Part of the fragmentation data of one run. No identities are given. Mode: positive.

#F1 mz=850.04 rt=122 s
170.94 11
175.99 20
271.18 14
291.94 12
339.98 14
357.75 13
359.94 15
431.94 20
471.44 12
523.95 18
543.96 22
635.96 12
808.00 100
809.01 35

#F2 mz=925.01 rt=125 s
229.93 2
321.93 3
453.95 3
565.96 5
566.96 2
657.98 2
676.00 2
677.98 7
678.97 2
769.99 2
789.99 11
790.99 4
922.01 100
923.01 36

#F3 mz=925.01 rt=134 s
321.93 3
433.94 2
453.95 3
545.95 2
563.97 2
565.96 5
657.97 3
675.98 2
677.97 13
678.98 2
789.99 10
791.00 4
922.01 100
923.01 40

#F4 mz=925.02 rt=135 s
238.96 2
321.93 2
341.93 2
433.94 2
453.95 2
565.96 6
566.96 2
657.97 2
677.98 6
678.97 3
789.99 11
790.99 5
922.01 100
923.01 45

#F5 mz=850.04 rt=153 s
135.23 9
254.97 9
304.92 9
311.46 8
411.96 9
448.73 8
453.02 10
543.95 10
583.96 8
584.98 9
675.98 22
725.19 9
808.00 100
809.01 11

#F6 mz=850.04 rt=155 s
175.99 10
249.90 10
295.22 10
419.98 11
431.93 11
460.27 10
460.98 11
473.95 13
543.96 12
554.98 10
568.06 10
675.99 28
808.00 100
809.00 33

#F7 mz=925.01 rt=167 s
175.99 2
247.93 2
321.93 3
453.95 3
545.96 3
565.96 7
566.95 2
677.97 13
678.97 2
789.99 11
790.99 4
921.80 2
922.01 100
923.01 37

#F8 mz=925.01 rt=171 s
247.93 2
321.93 3
413.93 2
433.94 2
453.95 3
545.95 2
565.96 7
657.97 2
677.98 7
678.97 4
789.99 11
790.99 3
922.01 100
923.01 39

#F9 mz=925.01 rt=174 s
229.92 3
321.93 3
453.95 2
454.93 3
545.96 4
565.96 7
657.97 4
677.97 9
678.98 2
789.99 12
790.99 5
792.00 2
922.01 100
923.02 35

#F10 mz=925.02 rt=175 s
247.93 2
321.93 4
453.95 2
454.94 2
545.96 3
565.96 4
677.98 10
678.99 3
789.99 14
790.99 4
792.00 2
808.00 2
922.01 100
923.01 37

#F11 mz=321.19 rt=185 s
105.03 10
126.54 8
130.03 12
133.03 11
147.04 22
148.05 19
153.34 9
163.08 55
176.05 10
191.07 100
192.07 24
215.37 8
231.48 8
262.15 8

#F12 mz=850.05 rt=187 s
111.97 8
131.99 9
153.60 11
175.05 12
191.98 9
236.96 8
256.96 9
466.12 9
535.05 11
543.95 11
655.98 9
675.98 26
808.00 100
808.99 34

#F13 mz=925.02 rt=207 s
247.93 2
321.93 5
451.94 2
453.95 2
545.95 2
565.97 5
566.96 2
657.97 2
677.98 10
678.98 3
789.99 11
791.00 3
922.01 100
923.01 33

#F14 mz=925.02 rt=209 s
321.93 3
453.95 3
454.93 3
565.96 5
566.96 3
657.96 3
675.98 2
677.97 13
678.98 6
789.99 12
790.98 3
791.98 3
922.01 100
923.01 48

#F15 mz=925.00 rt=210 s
250.91 3
321.93 2
453.95 2
454.94 3
545.95 3
565.96 6
566.96 4
677.98 11
678.96 4
678.98 2
789.99 10
790.99 5
922.01 100
923.02 40

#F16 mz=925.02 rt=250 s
319.93 2
321.93 3
341.93 2
453.95 2
454.93 3
565.97 6
657.97 2
677.98 13
678.97 3
789.98 12
790.99 4
807.98 2
922.01 100
923.01 42

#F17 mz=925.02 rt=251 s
321.93 2
341.93 3
433.94 3
453.94 3
543.96 2
563.96 2
565.96 6
657.97 3
677.97 10
678.97 2
789.99 11
790.99 4
922.01 100
923.01 45

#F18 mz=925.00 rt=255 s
250.91 2
259.94 2
321.93 4
342.92 2
453.95 3
545.95 2
565.96 6
566.97 2
677.98 8
678.97 4
789.99 11
790.99 5
922.01 100
923.01 36

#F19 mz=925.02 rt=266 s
247.93 2
321.93 3
341.94 2
433.93 2
453.95 3
545.96 3
565.96 6
566.97 4
677.98 9
789.99 15
791.00 5
922.01 100
923.01 48
925.00 2

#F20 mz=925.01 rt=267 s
321.92 4
433.94 4
454.95 2
543.96 2
545.95 3
565.96 5
566.95 2
657.97 4
677.97 9
678.98 4
789.99 14
791.00 5
922.01 100
923.01 41

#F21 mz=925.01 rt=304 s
247.93 3
321.93 3
342.92 3
431.94 2
453.95 4
545.95 2
565.97 5
566.96 3
677.98 11
678.98 3
789.99 14
791.00 5
922.01 100
923.01 39

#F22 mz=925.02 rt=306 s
247.93 2
321.93 4
433.94 2
453.95 2
545.96 2
565.96 7
566.96 3
677.98 8
678.97 4
789.99 14
790.98 4
791.99 2
922.01 100
923.01 40

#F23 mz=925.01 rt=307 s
321.94 3
341.94 2
433.95 4
453.95 2
543.96 2
545.95 2
565.96 7
677.98 9
678.98 5
789.99 15
790.99 3
921.88 2
922.01 100
923.01 39

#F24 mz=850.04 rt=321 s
146.02 13
226.34 10
255.98 10
300.39 10
320.91 10
360.92 12
407.83 13
423.14 12
461.99 11
655.99 16
675.94 15
675.99 17
808.00 100
809.01 20

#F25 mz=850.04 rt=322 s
139.56 10
182.97 9
184.97 9
292.04 9
343.17 8
359.96 8
370.98 9
411.97 8
543.96 18
583.95 17
675.98 17
677.00 10
808.00 100
809.00 14

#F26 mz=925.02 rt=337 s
229.93 3
250.91 4
321.94 3
433.94 3
453.95 2
565.95 4
566.97 2
657.96 4
677.97 10
789.99 19
791.00 4
808.02 2
922.01 100
923.01 40

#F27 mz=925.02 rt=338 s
175.99 3
229.92 2
321.93 4
341.94 3
433.95 4
453.95 4
454.93 2
565.95 4
677.97 7
678.97 4
789.98 18
791.00 3
922.01 100
923.01 49

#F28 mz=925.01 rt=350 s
175.99 4
321.93 3
341.93 2
433.95 3
453.95 4
454.93 4
565.96 5
566.96 3
657.97 3
677.97 10
789.99 14
791.01 4
922.01 100
923.01 41

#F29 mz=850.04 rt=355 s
123.98 8
135.01 8
212.91 8
218.98 9
227.93 10
322.51 11
451.95 9
633.53 8
656.01 13
675.98 19
689.94 9
694.78 12
808.00 100
809.01 15

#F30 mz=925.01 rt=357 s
175.99 2
321.93 3
433.94 3
453.95 3
454.96 3
565.96 5
566.94 2
657.96 2
677.98 10
678.97 4
789.99 12
791.00 4
922.01 100
923.02 40

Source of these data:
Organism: Psychotria capitata
Mass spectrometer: impact
Study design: Leaf extracts of several Rubiaceae species (Psychotria, Palicourea, Coussarea) were profiled by LC-MS for metabolite comparison across species. Samples were run at different dilutions with several biological replicates per species.
Preparation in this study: Plant extracts analysed at 10x, 20x or 100x dilution by LC-MS/MS on a Bruker impact QTOF.
Sample: dose: 100x dilution; material: plant extract
Dataset: Psychotria Plant Extracts
MassIVE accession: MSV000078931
